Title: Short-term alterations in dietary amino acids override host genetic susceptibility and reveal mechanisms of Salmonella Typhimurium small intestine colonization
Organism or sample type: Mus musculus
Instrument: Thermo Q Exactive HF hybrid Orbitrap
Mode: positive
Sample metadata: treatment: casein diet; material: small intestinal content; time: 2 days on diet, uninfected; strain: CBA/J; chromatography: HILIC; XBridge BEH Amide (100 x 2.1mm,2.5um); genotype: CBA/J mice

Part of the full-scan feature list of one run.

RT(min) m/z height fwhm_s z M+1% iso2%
6.72 409.2056 8.9e5 6 1 19 10
6.72 70.0652 4.8e5 12 - - -
6.73 230.0959 1.9e6 6 1 10 -
6.73 342.1635 5.1e5 6 - - -
6.74 731.3542 3.2e6 5 1 36 -
6.74 368.0730 7.7e5 4 1 13 -
6.75 486.3650 6.2e5 5 - - -
6.77 608.2824 1.5e6 4 1 34 8
6.77 320.1815 6.0e5 12 1 17 -
6.77 388.2997 5.2e5 4 - - -
6.78 387.2964 2.8e6 4 - - -
6.79 284.1604 3.2e6 12 1 14 -
6.79 488.2503 1.6e6 19 - - -
6.79 148.0427 1.3e6 6 1 7 6
6.79 136.0618 8.5e5 6 - - -
6.80 294.1447 2.8e6 4 1 17 -
6.80 495.3288 1.0e6 4 1 26 -
6.80 489.2665 6.6e5 4 1 24 -
6.80 334.1970 4.8e5 5 1 18 -
6.80 676.3571 4.8e5 9 - - -
6.80 345.2131 4.7e5 4 - - -
6.81 203.9797 2.0e6 2 - - -
6.81 283.1288 1.2e6 4 1 15 -
6.81 377.1916 9.5e5 10 1 21 -
6.81 429.2343 7.5e5 5 1 22 -
6.81 559.3084 5.7e5 5 - - -
6.81 294.1545 2.6e6 8 1 14 -
6.81 120.0113 1.3e6 2 - - -
6.81 118.0862 1.1e6 13 - - -
6.81 442.2658 6.0e5 9 - - -
6.82 276.1441 6.4e5 7 - - -
6.82 208.1180 4.2e5 18 - - -
6.83 219.0104 2.5e6 2 - - -
6.83 430.2659 7.5e5 6 - - -
6.84 258.1448 1.3e6 6 1 13 -
6.84 332.1814 1.5e6 6 1 15 -
6.84 625.9187 4.2e5 7 1 18 -
6.84 120.0113 1.7e6 4 - - -
6.84 202.9832 4.9e5 5 - - -
6.85 219.0104 2.7e6 4 1 4 2
6.85 323.0034 1.2e6 5 1 6 15
6.85 620.9633 9.1e5 5 - - -
6.85 821.9396 4.2e5 4 1 26 43
6.86 312.1110 5.3e5 7 - - -
6.87 319.1399 5.4e5 5 - - -
6.87 214.1267 2.9e6 3 - - -
6.87 122.0270 6.9e5 7 - - -
6.87 616.8189 1.9e6 5 2 67 -
6.87 247.1400 1.4e6 4 1 9 -
6.87 447.2448 5.8e5 5 - - -
6.87 501.3030 4.4e5 6 - - -
6.87 436.2189 4.2e5 5 - - -
6.88 577.2616 7.2e5 5 1 25 -
6.89 530.2821 1.1e6 6 - - -
6.90 240.0359 2.3e6 5 1 9 10
6.90 192.0326 9.3e5 5 1 6 -
6.90 395.1925 6.2e5 4 1 25 -
6.90 430.2296 5.8e5 5 1 18 -
6.90 304.1866 5.1e5 8 1 17 -
6.91 342.1296 2.4e6 6 1 15 3
6.91 449.2063 9.0e5 4 - - -
6.91 361.2080 5.7e5 6 1 20 -
6.91 295.1289 3.1e6 5 1 15 -
6.92 276.1554 2.6e6 6 1 13 -
6.92 317.1819 1.7e6 5 - - -
6.92 258.1085 2.1e6 6 - - -
6.92 458.3084 9.1e5 5 1 23 -
6.92 280.0904 6.0e5 4 1 13 -
6.93 329.1818 4.7e5 7 - - -
6.93 281.1132 1.5e6 5 - - -
6.94 331.1974 7.6e5 5 1 18 -
6.94 269.1107 6.7e5 4 1 15 -
6.94 351.1663 4.6e5 6 - - -
6.94 239.1027 1.7e6 4 - - -
6.94 298.1373 5.5e5 4 1 14 -
6.94 228.1344 1.5e6 3 1 10 -
6.94 510.3035 9.6e5 4 1 26 -
6.94 322.2124 5.4e5 4 1 19 -
6.94 373.2808 4.7e5 4 1 21 -
6.95 278.1169 1.9e6 3 1 12 4
6.95 268.1267 1.6e6 3 1 10 -
6.95 391.2185 7.8e5 6 1 21 -
6.96 279.1009 1.2e6 4 1 11 4
6.96 348.1764 7.0e5 6 1 16 -
6.97 354.2134 1.1e6 4 1 18 -
6.97 749.3461 4.1e5 5 1 44 -
6.98 219.1340 2.0e6 11 1 11 -
6.98 377.2140 1.3e6 3 1 16 -
6.98 133.0738 1.3e6 2 - - -
6.98 154.0587 6.6e5 2 - - -
6.98 856.4405 7.2e5 4 1 44 -
6.98 237.0903 6.0e5 4 - - -
6.98 421.2401 6.0e5 5 1 23 -
6.99 575.3033 1.1e6 4 1 29 -
7.00 90.0553 1.7e6 2 - - -
7.00 390.1868 8.0e5 6 - - -
7.00 455.2398 7.5e5 7 1 30 -
7.00 460.2399 9.4e5 5 - - -
7.00 217.1295 6.6e5 6 - - -
7.01 290.1709 2.2e6 6 - - -
7.01 154.0587 1.3e6 2 - - -
7.01 389.2028 9.0e5 15 1 19 -
7.01 613.2819 6.8e5 5 - - -
7.01 131.6930 5.4e5 7 - - -
7.01 132.4620 5.3e5 7 - - -
7.01 634.2828 5.0e5 5 1 32 -
7.02 133.0738 2.7e6 6 - - -
7.02 423.2711 1.3e6 5 1 29 -
7.02 114.0661 1.1e6 6 - - -
7.02 136.0481 7.3e5 6 - - -
7.02 285.1280 4.6e5 4 1 11 -
7.02 264.1494 1.9e6 5 1 9 -
7.02 154.0587 1.4e6 3 - - -
7.02 264.1434 5.6e5 5 1 10 -
7.02 525.2851 5.3e5 3 - - -
7.03 133.0740 2.5e6 2 1 5 -
7.03 260.1604 9.3e5 7 - - -
7.03 320.1814 1.1e6 5 1 16 -
7.04 126.1026 4.7e5 6 - - -
7.05 205.1183 2.9e6 6 1 8 -
7.05 375.1872 1.4e6 7 1 17 -
7.05 658.4130 5.8e5 6 - - -
7.05 318.1658 1.6e6 7 - - -
7.07 685.4602 8.2e5 4 1 35 7
7.07 445.2403 7.5e5 4 1 17 -
7.07 448.2512 4.7e5 4 1 16 -
7.08 198.0890 2.2e6 5 1 7 -
7.09 387.2712 1.4e6 5 1 23 -
7.09 461.2240 7.4e5 5 1 24 -
7.09 343.1974 5.7e5 6 1 20 -
7.10 396.1765 5.2e5 4 1 24 -
7.10 264.1012 1.2e6 5 1 10 6
7.10 568.2911 7.2e5 5 1 37 -
7.10 569.4020 4.2e5 4 1 35 -
7.11 632.3764 1.9e6 5 - - -
7.11 246.1448 1.6e6 6 - - -
7.11 550.2508 1.2e6 5 1 33 -
7.11 906.4386 1.0e6 5 - - -
7.11 894.0188 7.2e5 6 2 88 -
7.11 769.4450 6.8e5 6 1 40 -
7.11 928.4206 5.3e5 5 1 59 13
7.11 345.2131 4.8e5 4 1 18 -
7.11 349.1539 4.2e5 4 - - -
7.11 472.2402 4.2e5 5 - - -
7.11 791.4269 4.1e5 4 1 40 -
7.11 286.0831 4.7e5 4 - - -
7.11 465.2014 4.5e5 5 1 25 -
7.12 254.1111 2.3e6 4 - - -
7.12 147.0223 1.1e6 7 - - -
7.12 298.1373 6.3e5 4 - - -
7.12 233.1325 5.3e5 5 - - -
7.12 572.2327 4.4e5 4 1 24 -
7.12 633.3801 6.3e5 4 - - -
7.12 907.4418 4.4e5 5 - - -
7.13 471.2562 8.0e5 5 1 27 -
7.13 556.1552 7.1e5 5 - - -
7.14 269.1244 2.4e6 4 1 13 -
7.14 331.1975 1.7e6 5 1 14 -
7.14 704.3823 1.6e6 4 1 30 7
7.14 402.2347 1.0e6 4 1 19 -
7.14 118.0862 1.0e6 159 - - -
7.14 726.3642 9.5e5 4 - - -
7.14 187.1078 8.3e5 11 1 14 -
7.14 353.1794 6.2e5 3 1 13 -
7.14 361.2079 5.4e5 8 - - -
7.14 515.2824 5.4e5 6 1 28 -
7.14 368.2291 4.3e5 7 - - -
7.14 424.2165 4.2e5 4 1 21 -
7.14 303.1300 9.8e5 10 - - -
7.14 258.1449 4.9e5 8 - - -
7.15 388.2189 7.4e5 6 1 23 -
7.15 342.1658 3.5e6 7 1 17 -
7.15 440.2504 6.7e5 15 - - -
7.16 311.1237 2.1e6 5 - - -
7.16 348.0529 8.3e5 4 1 8 9
7.16 201.0305 4.6e5 5 - - -
7.16 393.2495 4.2e5 5 1 26 -
7.16 247.1289 2.3e6 5 1 12 -
7.16 465.2821 1.3e6 5 1 25 -
7.16 179.0486 1.1e6 4 - - -
7.16 504.3180 7.2e5 8 - - -
7.16 430.2296 6.3e5 6 1 21 -
7.17 189.1235 3.2e6 7 1 9 -
7.17 259.0054 1.4e6 5 - - -
7.17 531.2773 6.3e5 5 1 22 -
7.17 550.2621 4.5e5 7 1 27 -
7.17 312.1111 4.3e5 13 - - -
7.17 342.1563 3.4e6 5 1 17 -
7.18 357.2131 5.7e5 7 - - -
7.19 310.1398 1.8e6 4 1 15 -
7.19 414.2346 5.4e5 7 1 21 -
7.19 444.2453 6.3e5 6 - - -
7.19 325.1482 4.8e5 5 - - -
7.20 237.0904 4.9e5 5 - - -
7.20 303.1662 1.8e6 5 1 12 -
7.20 578.2603 9.7e5 5 - - -
7.20 658.3769 7.3e5 5 1 31 -
7.20 430.3024 5.1e5 7 1 21 -
7.20 700.4602 4.6e5 7 1 31 -
7.21 640.4391 1.7e6 5 1 35 7
7.22 534.2771 1.6e6 5 1 22 4
7.22 318.1660 1.5e6 10 - - -
7.22 315.1744 1.3e6 17 - - -
7.22 449.2241 9.1e5 4 - - -
7.23 433.2294 5.6e5 6 1 21 -
7.23 362.1921 4.5e5 9 - - -
7.23 348.1765 1.8e6 6 1 16 -
7.23 269.1133 1.5e6 5 1 15 -
7.23 720.3749 1.3e6 12 2 47 -
7.24 288.1554 1.3e6 12 - - -
7.24 730.8643 7.5e5 9 2 96 -
7.24 407.2653 6.7e5 5 1 22 -
7.24 458.2608 4.4e5 19 - - -
7.24 728.3866 4.2e5 9 2 77 -
7.26 330.1659 4.9e5 7 - - -
7.26 719.8734 1.6e6 12 - - -
7.26 376.1715 1.3e6 6 1 18 -
7.27 563.3167 6.7e5 5 - - -
7.28 470.3339 1.5e6 7 1 24 4
7.28 260.1606 5.0e5 5 1 15 -
7.29 320.1817 2.0e6 5 1 14 -
7.29 218.1218 1.1e6 5 1 8 -
7.29 306.1660 1.0e6 5 1 13 -
7.29 315.1299 4.9e5 5 - - -
7.29 390.1871 4.3e5 5 1 18 -
7.30 467.2978 9.9e5 5 - - -
7.31 518.2954 5.7e5 4 - - -
7.31 575.2825 1.2e6 20 - - -
7.31 244.1293 9.9e5 6 1 10 -
7.31 716.4123 4.9e5 6 1 36 -
7.32 688.3628 4.4e5 5 1 28 16
7.32 278.1170 2.2e6 5 1 10 5
7.32 496.2879 1.0e6 8 1 23 -
7.32 318.1061 4.9e5 5 - - -
7.33 296.1242 1.3e6 5 1 16 -
7.33 343.1975 4.8e5 16 1 20 -
7.33 419.2136 9.5e5 7 1 19 -
7.35 247.1290 1.5e6 5 1 11 -
7.35 587.4128 1.5e6 6 1 30 -
7.35 387.1510 8.7e5 5 1 17 -
7.36 290.1710 6.5e5 6 1 15 -
7.37 316.1504 8.7e5 5 - - -
7.37 340.1979 9.2e5 19 - - -
7.37 369.1744 6.1e5 5 - - -
7.38 854.4729 5.1e5 6 1 47 -
7.38 277.1588 4.4e5 7 - - -
7.38 431.2136 7.3e5 8 - - -
7.39 559.3563 4.7e5 5 - - -
7.39 233.1133 2.8e6 5 1 10 -
7.39 232.1293 1.9e6 5 1 10 -
7.39 425.2505 7.2e5 5 - - -
7.39 531.2773 6.2e5 6 1 24 -
7.39 298.1373 5.9e5 9 - - -
7.39 254.1111 5.8e5 5 - - -
7.40 276.1554 3.6e6 8 - - -
7.40 456.3180 1.8e6 7 1 24 -
7.40 262.1398 1.3e6 6 - - -
7.40 379.1645 8.0e5 5 1 16 -
7.40 474.2558 7.4e5 6 1 20 -
7.40 757.3879 6.8e5 5 - - -
7.40 284.1216 5.1e5 5 - - -
7.40 110.0711 6.2e5 5 - - -
7.40 270.1581 5.6e5 5 1 25 -
7.40 325.1481 4.5e5 7 - - -
7.40 418.2295 4.3e5 29 - - -
7.41 439.2662 6.2e5 5 1 21 -
7.41 533.2929 5.5e5 5 1 24 -
7.41 554.2932 4.8e5 5 - - -
7.41 653.3700 4.6e5 8 - - -
7.41 705.4288 4.2e5 4 - - -
7.41 359.2652 1.2e6 12 1 18 -
7.41 374.2033 6.1e5 9 1 31 -
7.41 618.3088 5.3e5 4 - - -
7.41 419.2399 4.7e5 7 1 24 -
7.42 366.2136 2.3e6 12 1 20 -
7.42 652.3663 1.4e6 8 - - -
7.42 362.1919 7.7e5 5 1 17 -
7.42 503.2822 6.4e5 4 - - -
7.42 749.4093 4.1e5 7 - - -
7.43 333.1767 2.4e6 11 - - -
7.43 303.1662 1.6e6 7 - - -
7.43 472.2402 6.6e5 7 1 18 -
7.44 458.2509 1.0e6 6 1 29 -
7.44 175.0714 8.8e5 6 - - -
7.44 748.4059 8.4e5 7 - - -
7.44 355.1586 8.3e5 10 1 16 -
7.44 269.1133 5.5e5 5 - - -
7.44 404.2139 5.3e5 7 1 21 -
7.44 288.1553 1.0e6 6 1 15 -
7.44 112.0504 2.3e6 2 - - -
7.44 280.1391 1.2e6 22 1 13 -
7.44 148.0427 1.0e6 5 - - -
7.45 461.2352 6.6e5 5 - - -
7.46 322.0798 3.5e6 5 1 12 -
7.46 112.0504 2.6e6 3 1 5 -
7.46 389.2029 6.5e5 5 - - -
7.46 812.4509 5.9e5 6 1 40 -
7.47 344.0617 8.2e5 5 1 13 -
7.47 562.2255 5.3e5 5 1 29 -
7.47 265.0852 4.7e5 6 - - -
7.47 249.6736 1.3e6 6 - - -
7.47 644.3723 9.1e5 5 1 30 -
7.47 834.4329 5.9e5 5 - - -
7.48 377.2029 5.3e5 11 - - -
7.48 614.3142 5.2e5 5 1 30 -
7.48 317.1819 1.3e6 6 1 17 -
7.48 444.2452 4.9e5 14 - - -
7.49 329.1818 9.0e5 7 1 16 -
7.49 571.3086 6.6e5 5 1 23 -
7.49 492.2664 5.5e5 5 1 22 -
7.51 555.2207 1.3e6 5 1 22 -
7.51 306.1659 9.1e5 7 - - -
7.51 350.1015 7.1e5 4 - - -
7.51 710.3722 6.7e5 4 2 84 -
7.51 316.1503 6.0e5 5 1 15 -
7.51 405.2278 1.7e6 4 1 16 5
7.51 533.2388 1.2e6 5 1 25 7
7.51 331.1974 9.0e5 4 - - -
7.51 405.1979 8.7e5 6 1 18 -
7.51 503.2455 5.2e5 6 - - -
7.51 416.2138 4.9e5 6 1 17 -
7.51 698.4194 4.7e5 4 1 33 -
7.51 349.1540 4.2e5 5 1 20 -
7.51 369.1380 9.6e5 5 1 15 -
7.51 311.1323 5.0e5 5 - - -
7.51 598.3194 4.4e5 4 - - -
7.52 315.1775 1.2e6 6 1 13 -
7.52 289.1506 7.6e5 5 1 16 -
7.52 128.0706 4.4e5 9 - - -
7.52 310.1397 3.1e6 4 1 15 -
7.52 347.1561 2.9e6 5 1 15 -
7.52 264.1013 1.6e6 4 1 10 6
7.52 375.1873 1.5e6 6 1 18 -
7.52 332.1215 5.5e5 4 - - -
7.53 502.2507 8.6e5 5 1 13 13
7.53 382.2447 5.1e5 5 1 18 -
7.53 528.2666 9.7e5 6 - - -
7.53 618.3457 6.6e5 4 1 31 -
7.54 623.3033 8.0e5 6 - - -
7.54 401.2871 2.1e6 4 1 18 -
7.54 474.3286 7.5e5 5 1 23 -
7.54 531.3501 5.2e5 4 1 28 -
7.54 268.1267 4.5e5 4 - - -
7.55 300.1553 5.6e5 12 - - -
7.55 347.1924 2.6e6 5 1 15 -
7.55 460.3128 5.7e5 5 1 24 -
7.55 639.3458 4.8e5 5 1 29 -
7.56 750.3777 8.0e5 5 2 80 -
7.56 369.1744 7.8e5 5 - - -
7.56 393.1378 6.6e5 5 1 21 -
7.56 371.1560 6.0e5 5 1 15 -
7.56 218.1136 6.3e5 5 1 11 -
7.56 240.0955 5.1e5 5 - - -
7.57 469.2769 5.9e5 6 - - -
7.57 311.1237 1.9e6 4 1 16 -
7.57 488.2902 5.8e5 8 1 27 -
7.58 373.2557 9.6e5 5 1 18 -
7.59 320.1815 6.2e5 8 - - -
7.59 348.1764 8.3e5 5 - - -
7.60 262.1398 1.0e6 5 - - -
7.60 572.2199 4.6e5 5 1 28 -
7.61 266.1598 3.0e6 5 1 12 -
7.61 334.1607 1.3e6 12 - - -
7.61 284.1216 4.5e5 5 - - -
7.61 388.2189 4.3e5 6 1 19 -
7.61 391.2337 4.2e5 10 - - -
7.61 274.1396 9.4e5 6 1 12 -
7.61 339.1638 4.4e5 5 - - -
7.62 416.2866 4.5e5 6 1 22 -
7.62 213.0846 1.2e6 5 1 8 -
7.63 218.1249 5.8e5 5 - - -
7.64 297.1081 8.6e5 5 1 13 -
7.64 231.0976 7.0e5 4 1 10 -
7.65 430.3024 8.8e5 6 1 22 -
7.65 560.2926 8.2e5 6 1 21 -
7.65 370.2084 6.7e5 5 1 17 -
7.66 362.0859 2.8e6 5 1 12 -
7.66 453.2819 1.8e6 5 1 22 3
7.66 361.1716 1.0e6 11 1 17 -
7.66 368.1452 1.0e6 5 1 21 -
7.66 152.0568 7.6e5 5 - - -
7.66 502.3235 4.6e5 5 1 25 -
7.67 303.1663 9.7e5 6 1 13 -
7.67 478.2298 7.4e5 5 1 25 -
7.67 325.1481 4.4e5 5 1 14 -
7.68 404.2139 6.3e5 7 1 21 -
7.68 361.2080 7.5e5 5 1 17 -
7.69 245.1133 1.3e6 10 1 11 -
7.69 360.1876 4.9e5 6 1 16 -
7.69 374.1823 2.7e6 5 - - -
7.69 943.4728 1.1e6 5 1 47 14
7.70 318.1659 9.3e5 12 1 15 -
7.70 368.2292 5.9e5 5 1 26 -
7.71 545.2930 1.0e6 5 1 26 -
7.71 965.4547 5.5e5 5 - - -
7.71 567.2750 5.1e5 5 1 22 -
7.71 701.3462 4.8e5 4 1 30 -
7.71 258.1102 4.3e5 5 - - -
7.72 304.1503 9.9e5 6 1 14 -
7.72 227.1027 1.8e6 11 - - -
